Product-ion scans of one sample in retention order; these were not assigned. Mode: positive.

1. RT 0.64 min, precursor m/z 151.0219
66.019 (269)
68.982 (999)
69.983 (99)
82.012 (148)
84.013 (41)
86.990 (264)
87.029 (55)
96.992 (96)
100.037 (93)
105.003 (46)
110.009 (425)
111.010 (66)
128.019 (213)
129.017 (45)
130.013 (67)

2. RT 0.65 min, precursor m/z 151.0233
66.018 (316)
67.018 (50)
68.981 (999)
69.984 (120)
70.979 (130)
82.013 (296)
83.014 (42)
86.991 (238)
96.987 (109)
100.024 (82)
105.003 (77)
110.009 (485)
111.010 (92)
112.005 (77)
128.019 (242)
129.019 (53)

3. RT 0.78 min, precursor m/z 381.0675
192.047 (98)
193.062 (67)
194.067 (135)
201.011 (49)
201.071 (57)
202.059 (999)
208.073 (48)
219.022 (70)
293.100 (59)

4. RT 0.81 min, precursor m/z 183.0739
61.030 (69)
69.033 (999)
71.048 (82)
73.028 (111)
75.040 (54)
81.033 (112)
83.051 (223)
85.027 (380)
87.044 (66)
99.044 (148)
104.102 (51)
111.047 (74)

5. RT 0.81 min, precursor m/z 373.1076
85.027 (94)
127.035 (58)
141.035 (75)
156.035 (81)
171.041 (59)
183.042 (86)
192.047 (527)
194.071 (520)
201.053 (999)
203.086 (97)
221.072 (58)
237.072 (74)
239.041 (56)
281.055 (202)
282.077 (357)
361.126 (63)

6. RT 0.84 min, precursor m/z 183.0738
69.033 (999)
71.049 (76)
81.031 (56)
83.048 (253)
85.027 (273)
87.043 (79)
87.071 (81)
91.055 (44)
99.042 (81)
104.106 (88)
111.042 (46)
148.044 (46)

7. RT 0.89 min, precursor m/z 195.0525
77.038 (386)
79.053 (91)
81.032 (157)
81.071 (84)
91.055 (262)
92.059 (48)
93.070 (364)
103.056 (230)
104.058 (40)
105.045 (65)
105.069 (82)
121.064 (999)
122.066 (84)
131.051 (48)
134.031 (57)
135.080 (63)
149.058 (203)

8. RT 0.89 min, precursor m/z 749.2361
149.061 (93)
163.060 (43)
167.070 (69)
177.054 (149)
195.065 (999)
196.069 (103)
213.075 (921)
214.080 (103)
357.115 (51)
375.123 (41)

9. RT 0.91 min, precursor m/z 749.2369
149.060 (93)
167.070 (66)
177.054 (85)
195.065 (999)
196.068 (102)
213.076 (786)
214.079 (78)
357.116 (58)

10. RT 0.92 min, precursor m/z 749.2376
149.059 (72)
167.071 (54)
177.054 (94)
195.065 (999)
196.068 (123)
213.076 (757)
214.079 (91)

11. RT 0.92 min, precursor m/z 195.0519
77.038 (362)
78.042 (60)
79.055 (68)
81.031 (73)
81.071 (74)
91.054 (454)
93.070 (377)
95.047 (65)
103.054 (271)
105.068 (90)
121.064 (999)
122.072 (73)
131.050 (61)
149.059 (241)

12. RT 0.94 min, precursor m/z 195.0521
71.011 (68)
77.039 (470)
79.054 (159)
81.032 (118)
81.069 (167)
91.055 (455)
93.068 (311)
95.048 (45)
103.053 (347)
105.044 (57)
105.069 (89)
121.064 (999)
122.066 (66)
148.050 (43)
149.059 (242)
177.058 (42)

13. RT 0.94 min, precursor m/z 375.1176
85.027 (62)
105.070 (54)
109.067 (51)
121.063 (76)
128.068 (51)
131.064 (116)
149.059 (999)
150.057 (74)
161.067 (84)
167.070 (102)
177.054 (434)
177.108 (49)
178.065 (56)
179.070 (131)
190.013 (69)
195.057 (264)
215.094 (59)
243.086 (56)
256.090 (52)

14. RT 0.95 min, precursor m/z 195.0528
77.037 (432)
78.045 (40)
79.054 (100)
81.036 (79)
81.071 (102)
91.054 (386)
93.069 (343)
103.055 (218)
105.043 (48)
121.064 (999)
122.069 (97)
149.060 (251)

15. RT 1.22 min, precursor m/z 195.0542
77.039 (534)
78.040 (61)
79.052 (72)
81.035 (76)
81.070 (130)
91.054 (513)
93.070 (340)
94.037 (46)
95.048 (45)
103.054 (295)
105.042 (70)
109.038 (53)
121.064 (999)
122.065 (145)
131.050 (58)
132.053 (42)
135.037 (41)
149.061 (204)
157.893 (60)

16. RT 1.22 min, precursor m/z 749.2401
149.060 (92)
167.069 (74)
177.055 (156)
195.065 (999)
196.066 (106)
213.076 (794)
214.080 (82)
357.123 (44)

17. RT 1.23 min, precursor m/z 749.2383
149.058 (105)
163.055 (46)
167.068 (68)
177.055 (98)
195.066 (999)
196.066 (149)
213.076 (692)
214.081 (101)
357.116 (69)

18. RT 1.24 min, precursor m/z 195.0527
77.037 (354)
78.042 (67)
79.054 (170)
81.031 (69)
81.069 (132)
91.056 (536)
92.057 (50)
93.071 (346)
103.055 (178)
105.046 (40)
105.062 (59)
107.049 (49)
121.065 (999)
122.066 (55)
131.047 (82)
134.032 (54)
149.061 (150)

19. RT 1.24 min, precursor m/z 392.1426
121.065 (182)
149.060 (999)
150.063 (103)
159.041 (60)
167.069 (240)
177.055 (548)
195.066 (599)
196.068 (91)

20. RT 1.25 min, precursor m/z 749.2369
149.059 (76)
163.062 (46)
167.068 (82)
177.055 (97)
195.065 (999)
196.068 (103)
213.074 (878)
214.080 (87)
357.118 (40)

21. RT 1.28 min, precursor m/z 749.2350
149.059 (59)
163.060 (48)
167.068 (63)
177.055 (132)
195.065 (999)
196.069 (94)
213.076 (785)
214.081 (106)
375.126 (42)

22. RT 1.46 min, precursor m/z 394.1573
85.038 (50)
91.051 (68)
133.081 (44)
135.081 (138)
149.059 (61)
151.074 (149)
161.058 (117)
177.076 (44)
179.070 (999)
180.078 (103)
180.117 (46)
195.069 (49)
197.079 (109)
215.088 (161)
216.089 (58)

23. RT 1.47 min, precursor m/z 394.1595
87.040 (52)
109.064 (58)
133.061 (60)
135.081 (166)
149.092 (62)
151.073 (209)
155.061 (78)
161.062 (79)
177.053 (54)
178.084 (85)
179.071 (999)
180.075 (145)
197.086 (187)
215.090 (262)

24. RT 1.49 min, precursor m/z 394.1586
85.027 (110)
109.062 (50)
135.078 (96)
151.075 (112)
161.066 (102)
178.055 (63)
179.070 (999)
180.074 (77)
181.078 (76)
195.083 (65)
197.080 (160)
215.094 (143)
216.094 (61)
343.736 (57)

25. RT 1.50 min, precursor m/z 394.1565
85.026 (54)
109.050 (55)
133.064 (82)
135.080 (147)
136.088 (58)
151.077 (94)
152.081 (45)
161.059 (77)
177.052 (48)
179.071 (999)
179.141 (73)
180.072 (136)
195.056 (52)
197.083 (160)
197.145 (62)
215.089 (278)

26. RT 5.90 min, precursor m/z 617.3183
131.083 (83)
199.148 (67)
217.155 (54)
227.147 (79)
235.172 (116)
245.153 (456)
246.153 (52)
263.164 (498)
264.168 (117)
291.161 (999)
292.163 (225)
293.168 (43)
309.169 (441)
310.176 (131)

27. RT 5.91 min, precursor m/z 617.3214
199.149 (54)
217.163 (78)
227.147 (74)
235.172 (181)
236.168 (42)
245.154 (499)
246.158 (103)
263.163 (413)
264.165 (47)
273.149 (47)
291.159 (999)
292.167 (280)
309.171 (448)
310.169 (126)

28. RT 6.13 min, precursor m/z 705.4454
127.114 (116)
131.083 (40)
159.113 (71)
169.102 (45)
169.143 (40)
173.136 (44)
177.085 (47)
198.137 (55)
243.204 (63)
253.201 (50)
261.222 (69)
271.203 (477)
272.206 (137)
289.216 (482)
290.219 (210)
299.201 (354)
300.207 (129)
317.212 (999)
318.211 (208)
319.206 (51)
335.219 (680)
336.228 (191)
353.227 (149)
354.228 (46)

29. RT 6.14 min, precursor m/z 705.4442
127.113 (74)
243.213 (71)
253.193 (115)
261.222 (109)
271.205 (294)
272.209 (77)
289.217 (429)
290.216 (97)
299.201 (330)
300.200 (60)
317.211 (999)
318.212 (223)
335.224 (567)
335.339 (52)
336.227 (155)
353.239 (115)
354.250 (48)

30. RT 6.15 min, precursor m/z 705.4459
127.110 (65)
131.085 (59)
253.192 (113)
261.220 (93)
271.207 (322)
272.208 (86)
289.215 (433)
290.219 (130)
299.200 (260)
300.216 (60)
317.214 (999)
318.216 (209)
335.222 (483)
336.228 (105)
353.234 (147)
354.238 (55)

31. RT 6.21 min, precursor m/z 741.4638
253.201 (67)
261.218 (48)
271.204 (301)
272.206 (53)
289.217 (296)
290.219 (105)
299.199 (229)
300.207 (73)
317.213 (999)
318.216 (243)
335.223 (742)
336.227 (99)
353.231 (231)
354.236 (84)

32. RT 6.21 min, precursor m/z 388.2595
95.084 (152)
105.071 (161)
107.087 (126)
109.101 (255)
111.117 (174)
123.116 (189)
127.112 (584)
129.069 (171)
131.086 (410)
135.118 (144)
143.088 (194)
145.104 (255)
155.085 (125)
159.120 (320)
169.101 (129)
171.118 (172)
173.130 (247)
175.146 (136)
185.133 (429)
187.150 (197)
189.160 (224)
197.133 (177)
199.146 (300)
203.139 (127)
231.143 (137)
243.216 (291)
253.190 (334)
261.243 (193)
271.203 (999)
272.208 (164)
289.215 (376)
290.229 (138)
299.205 (393)
300.206 (121)
317.212 (539)
318.220 (227)

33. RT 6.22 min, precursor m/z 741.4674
127.111 (74)
243.209 (43)
261.224 (62)
271.205 (282)
272.206 (69)
289.216 (433)
290.217 (104)
299.202 (340)
300.200 (72)
317.213 (999)
318.217 (263)
335.224 (791)
336.227 (217)
353.232 (399)
354.235 (61)

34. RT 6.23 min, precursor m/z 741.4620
253.191 (58)
261.217 (58)
271.210 (210)
272.211 (63)
289.218 (319)
290.218 (94)
299.203 (253)
300.205 (53)
317.212 (999)
318.211 (207)
319.217 (44)
335.222 (732)
336.224 (149)
353.231 (268)
354.234 (62)

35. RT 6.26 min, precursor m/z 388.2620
71.047 (203)
95.085 (174)
99.081 (181)
109.102 (222)
117.072 (168)
121.102 (140)
123.119 (160)
127.114 (649)
131.085 (702)
135.115 (278)
143.085 (189)
145.099 (289)
147.118 (131)
155.083 (137)
159.113 (183)
163.109 (164)
169.099 (170)
173.136 (162)
175.149 (209)
185.131 (386)
189.159 (148)
197.133 (273)
199.148 (221)
201.164 (177)
243.216 (335)
253.191 (468)
259.212 (229)
261.224 (235)
271.206 (999)
272.210 (176)
289.217 (574)
290.219 (215)
299.201 (496)
300.208 (130)
317.215 (671)
318.216 (165)

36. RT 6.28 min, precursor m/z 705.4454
127.110 (69)
131.087 (43)
243.210 (48)
253.196 (91)
261.225 (46)
271.206 (381)
272.208 (62)
289.216 (543)
290.222 (94)
299.199 (325)
300.204 (55)
317.212 (999)
318.215 (227)
319.218 (40)
335.222 (479)
336.224 (145)
353.230 (125)

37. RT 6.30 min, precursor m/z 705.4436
127.111 (65)
131.085 (55)
243.215 (62)
253.199 (113)
261.219 (59)
271.206 (448)
272.211 (94)
289.215 (548)
290.220 (115)
299.200 (310)
300.204 (71)
317.211 (999)
318.216 (225)
335.221 (560)
336.222 (141)
353.231 (114)

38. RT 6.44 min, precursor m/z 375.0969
105.066 (51)
107.046 (44)
121.063 (106)
149.061 (330)
150.062 (74)
163.038 (999)
164.042 (68)
175.041 (41)
177.054 (326)
181.050 (77)
195.062 (56)
293.069 (56)

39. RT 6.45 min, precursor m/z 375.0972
121.064 (158)
145.026 (54)
145.059 (53)
149.056 (361)
159.045 (60)
163.039 (999)
164.043 (89)
175.038 (65)
177.056 (349)
178.058 (42)
178.089 (51)
181.048 (193)
195.077 (67)
266.124 (48)
293.085 (52)

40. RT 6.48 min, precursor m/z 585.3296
71.048 (68)
106.071 (58)
129.067 (44)
145.102 (92)
147.073 (57)
159.120 (60)
169.096 (49)
185.134 (44)
189.134 (40)
201.164 (339)
202.131 (47)
202.165 (58)
207.095 (65)
211.152 (329)
212.185 (44)
219.180 (70)
229.160 (525)
230.163 (60)
245.150 (62)
247.166 (411)
248.168 (57)
257.154 (177)
275.165 (999)
276.169 (218)
293.174 (369)
294.178 (58)
423.768 (40)
471.272 (42)

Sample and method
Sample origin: Eremophila reticulata
MS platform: micrOTOF-Q II
Sample: phylogenetic clade: h11; material: leaf extract; setting: eremean
Title: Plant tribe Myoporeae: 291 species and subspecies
